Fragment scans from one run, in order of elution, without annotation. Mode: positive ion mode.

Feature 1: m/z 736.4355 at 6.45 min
strong (>30%): 406.1950
medium (5-30%): 407.1992 307.1260 244.1312 229.1564

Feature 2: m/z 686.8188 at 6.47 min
strong (>30%): 229.1547
medium (5-30%): 440.2508 245.1139 212.1028 534.2198 167.0809 384.1411 230.1569 453.1611 185.0920 353.2303 600.2305 647.3066 230.1143 441.2512 211.1466 471.1668 244.1300 183.1478 406.1898 120.0810 622.0358 516.2120 157.0983
weak (<5%): 583.3284 116.0754 354.2307 195.0758

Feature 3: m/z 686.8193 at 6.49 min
strong (>30%): 229.1541
medium (5-30%): 212.1037 440.2498 534.2182 453.1609 384.1390 230.1593 167.0822 245.1177 211.1467 647.3044 230.1135 215.1362 244.1291 622.0241 213.1036 553.3372 184.1092
weak (<5%): 217.0814 600.2281 343.2056 471.1740 326.2183 423.2165 516.2042 441.2532 225.1192

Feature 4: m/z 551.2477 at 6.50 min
strong (>30%): 551.2488 438.1644 533.2383 420.1553
medium (5-30%): 323.0974 251.1351 229.1582 305.0883 534.2427 439.1628 120.0808 505.2419 421.1573 230.1155 244.1248 364.1977 306.0971 402.1425 279.1110 130.0529 277.0961 341.1058 326.2098 284.1188 440.1667 181.0970 147.1057 228.1121

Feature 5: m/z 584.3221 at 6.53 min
strong (>30%): 231.1249 259.1193 183.1506 211.1460
medium (5-30%): 229.1539 184.1537 232.1248 164.0479 260.1187 244.1289 245.1277 558.0186 177.1122 199.1112 356.1741 227.1019 455.2602 133.0869 197.1269 326.2055 427.2699 116.0725 342.1779 120.0838 110.0736 127.0878 294.1728 170.0586

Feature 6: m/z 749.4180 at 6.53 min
strong (>30%): 229.1553 244.1291 219.0774
medium (5-30%): 245.1182 244.0937 230.1118 191.0847 344.1802 347.1324 453.2379 583.3240 201.1264 462.1631 230.1599 231.1028 326.2127 263.1382 537.3140 215.1339 243.1457 211.1441 104.0540 284.1586 247.1220 315.1267 584.3260 283.1157 302.1699

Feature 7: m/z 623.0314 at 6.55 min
strong (>30%): 623.0329 540.0059 273.1348 477.9893 558.0157
medium (5-30%): 301.1289 475.9924 393.9699 455.9869 183.1489 413.9775 415.9722 211.1439 541.0112 331.9530 351.9598 326.2073 457.9817 229.1556 206.0565 398.1830
weak (<5%): 353.9549 289.9459 395.9627

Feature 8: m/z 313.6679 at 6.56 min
strong (>30%): 273.1346 206.0561
medium (5-30%): 274.1372 178.0612 301.1278 116.0741
weak (<5%): 255.1240 205.0716 188.0486

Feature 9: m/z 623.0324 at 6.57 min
strong (>30%): 623.0325 540.0057 477.9892 273.1349 558.0170
medium (5-30%): 393.9703 475.9933 455.9862 413.9765 415.9730 211.1452 301.1289 541.0097 183.1491 331.9511 351.9602 229.1543 289.9426 326.2075 457.9820 478.9889 373.9634 206.0564 329.9561
weak (<5%): 290.9276 353.9539 395.9648 269.9366

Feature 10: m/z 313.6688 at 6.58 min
strong (>30%): 273.1344 206.0566
medium (5-30%): 116.0722 274.1381 301.1313 178.0608 205.0722 154.0892 156.1008
weak (<5%): 217.0700 255.1220 207.0609 183.1511

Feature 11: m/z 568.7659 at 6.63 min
strong (>30%): 186.1246 284.1246 201.1247 397.2051 214.1189 312.1552
medium (5-30%): 169.0972 230.1143 141.1044 369.2130 266.1468 496.2814 398.2081 285.1251 229.1526 429.2344 187.1309 133.0865 428.1415 229.1195 256.1236 187.1073 127.0870 245.1167 468.2863 155.0837 187.0723 413.2126

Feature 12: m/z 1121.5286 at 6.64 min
strong (>30%): 1121.5328
medium (5-30%): 594.3262 595.3254 245.1147 583.3278 1104.5153 344.1801 365.2198 926.4910 781.4640 244.1294
weak (<5%): 584.3260 1105.5089 229.1541 337.2115 341.1935 359.1582 338.2273 215.1389 827.4247 230.1144 366.2183 227.0997 596.3250 213.1302 454.2255 183.1515 927.5004

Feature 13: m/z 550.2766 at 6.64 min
strong (>30%): 230.1127 337.2216
medium (5-30%): 365.2173 359.1580 183.1479 252.1388 155.0830 133.0880 229.1556 231.1197 184.1501 338.2248 136.0775 133.0595 227.1072 240.1726 217.1338 213.0847 366.2249 399.2016 360.1642 506.2239 206.1120 272.1619
weak (<5%): 187.1114 274.1225 245.1263 177.1130

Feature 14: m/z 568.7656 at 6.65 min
strong (>30%): 186.1237 284.1245 397.2087 201.1249 312.1556
medium (5-30%): 369.2162 214.1198 496.2802 169.0983 141.1039 330.1671 429.2312 155.0822 285.1277 187.1263 266.1488 398.2086 133.0892 256.1279 230.1127 300.1552 183.1116 127.0872 428.1438 313.1597 299.1012 229.1556 213.0887

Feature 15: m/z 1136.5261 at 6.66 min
strong (>30%): 1136.5211 923.4187 924.4245 825.4379 284.1234
medium (5-30%): 610.3163 496.2792 397.2065 826.4393 1038.5593 709.3992 710.3929 640.2866 925.4155 344.1825 625.3155 497.2863 215.1376 582.3259 497.2412 827.4528 527.2025 326.2165 638.3465 1039.5706 611.3304 626.3255 383.2219

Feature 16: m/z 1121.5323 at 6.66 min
strong (>30%): 1121.5353
medium (5-30%): 245.1137 230.1132 229.1553 595.3270 583.3279 926.4940 594.3281 365.2143 344.1771 455.2541 366.2285 342.1799 373.1646 440.2504 927.5025 781.4733 1104.5187 1119.5549 1032.6156 827.4228 1105.5175 492.2064 1106.5154 203.1032 369.1238
weak (<5%): 263.1292 308.1916

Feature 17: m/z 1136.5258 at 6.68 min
strong (>30%): 1136.5254 923.4172 825.4394 397.2079 924.4210
medium (5-30%): 610.3200 826.4351 709.3911 1038.5514 496.2812 284.1247 1039.5605 625.3182 611.3223 710.4016 640.2961 838.4288 925.4124 497.2744 497.2413 214.1207 694.3406 344.1807 229.1542 398.2135 582.3268 827.4385 542.3133

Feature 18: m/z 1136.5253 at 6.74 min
strong (>30%): 1136.5275 923.4114 825.4334 924.4163 397.2056 496.2766
medium (5-30%): 610.3196 826.4412 709.3939 1038.5492 284.1245 625.3165 925.4202 1039.5508 398.2112 369.2119 838.4329 827.4429 640.2899 527.2059 710.3972 497.2778 611.3250 583.3276 344.1818 1040.5634 839.4290 907.4468

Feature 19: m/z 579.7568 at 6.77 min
strong (>30%): 186.1240
medium (5-30%): 214.1179 284.1233 201.1243 169.0979 141.1050 397.2107 133.0869 229.1536 177.1088 187.1270 236.1024 230.1137 120.0850 208.1046 129.1027 215.1415 312.1530 245.1149 127.0903
weak (<5%): 202.1199 430.2410 178.1174 143.1165 369.2185 197.1271 211.0103

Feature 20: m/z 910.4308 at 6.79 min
strong (>30%): 910.4337
medium (5-30%): 229.1543 797.3499 215.1412 244.1290
weak (<5%): 429.2230 245.1131 230.1170 798.3491 345.1942 512.2449 649.3394 211.1482 316.1838 583.3256 217.0787 340.1408 405.2116 486.1582 827.4214 383.2342 214.1245 285.1270 312.2020 373.1805 622.0266 301.1623 342.1731

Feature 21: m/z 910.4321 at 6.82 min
strong (>30%): 910.4325
medium (5-30%): 797.3517 229.1549 798.3478
weak (<5%): 405.2056 245.1123 649.3268 344.1772 183.1494 428.2175 440.2480 215.1353 383.2258 384.2344 227.1007 799.3516 212.1050 583.3246 244.1295 268.1389 229.1205 302.1612 230.1183 360.1906 378.1313 573.3003 285.1262 650.3381

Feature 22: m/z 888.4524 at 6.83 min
strong (>30%): 383.2282 229.1550
medium (5-30%): 359.1582 384.2297 286.1747 155.0823 230.1585
weak (<5%): 506.2278 252.1370 230.1114 245.1240

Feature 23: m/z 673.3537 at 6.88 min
strong (>30%): 673.3519
medium (5-30%): 545.2938 628.3333 462.2292 546.2966 656.3246
weak (<5%): 402.2334 266.1125 629.3351 448.2429 334.1709 657.3270 245.1165 244.1306 229.1550 527.2825 403.2434 133.0846 547.3009 463.2262 349.1712 120.0840

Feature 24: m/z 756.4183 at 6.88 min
strong (>30%): 344.1815 176.0376
medium (5-30%): 490.1598 247.0743 201.1241 267.1326 264.1003 227.1020 229.1185 219.0809 375.1332 345.1829 200.1034 472.1460 284.1601 244.0943 603.2427 357.1216 129.1025 473.1356 286.1376 491.1522 230.1158 342.2009 147.1141 588.3038 244.1288 199.1793

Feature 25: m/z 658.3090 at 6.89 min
strong (>30%): 245.1134
medium (5-30%): 267.1326 303.1873 183.1502 133.0869 244.1261 246.1139 229.1538 227.1035 268.1348 211.1454
weak (<5%): 177.1149 199.1111 116.0710

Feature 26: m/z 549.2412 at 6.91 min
strong (>30%): 229.1547
medium (5-30%): 241.0821 244.0923 374.1565 355.1228 133.0865 177.1108 258.1076 213.0878 101.0725 438.1604 245.1124 129.0640 369.1345 244.1284 120.0806 284.1078 183.1500 240.0972 339.2051 455.2671 259.1160 501.1970 195.0741 356.1247 133.0636 181.0954 226.1169

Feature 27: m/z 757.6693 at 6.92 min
strong (>30%): 176.0388 490.1593 247.0743 264.1009 344.1796 229.1194 201.1244 219.0791 375.1334 200.1033 244.0954 472.1486 129.1019
medium (5-30%): 491.1547 284.1595 603.2415 357.1224 473.1396 286.1384 315.1302 357.1784 199.1830 147.1153 345.1836 227.1746 426.1603 588.3005 311.1337

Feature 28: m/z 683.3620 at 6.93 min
strong (>30%): 230.1141
medium (5-30%): 213.0887 622.0304 355.1857 231.1179
weak (<5%): 229.1540 327.1925 133.0607

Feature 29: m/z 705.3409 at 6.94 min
strong (>30%): 705.3450 616.3297
medium (5-30%): 688.3165 464.2454 689.3188 351.1431 591.3017 375.2379 211.1430 617.3369 229.1535 447.2237 379.1436 230.1122 350.2090 592.3007 690.3221 252.0977 184.0725 244.1312 183.1476
weak (<5%): 352.1448 326.2036 644.0198 341.1918 377.2322 155.0843 465.2474

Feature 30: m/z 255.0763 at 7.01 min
strong (>30%): 227.0813 181.0764
medium (5-30%): 209.0703 154.0689 228.0839 182.0695 255.0760

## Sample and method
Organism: Cutibacterium acnes
Acquired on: maXis
Medium: BHI liquid medium
Treatment: monoculture
Material: culture supernatant XAD16 extract
Method: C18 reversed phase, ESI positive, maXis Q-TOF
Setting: anaerobic culture
Strain: KPA171202
Data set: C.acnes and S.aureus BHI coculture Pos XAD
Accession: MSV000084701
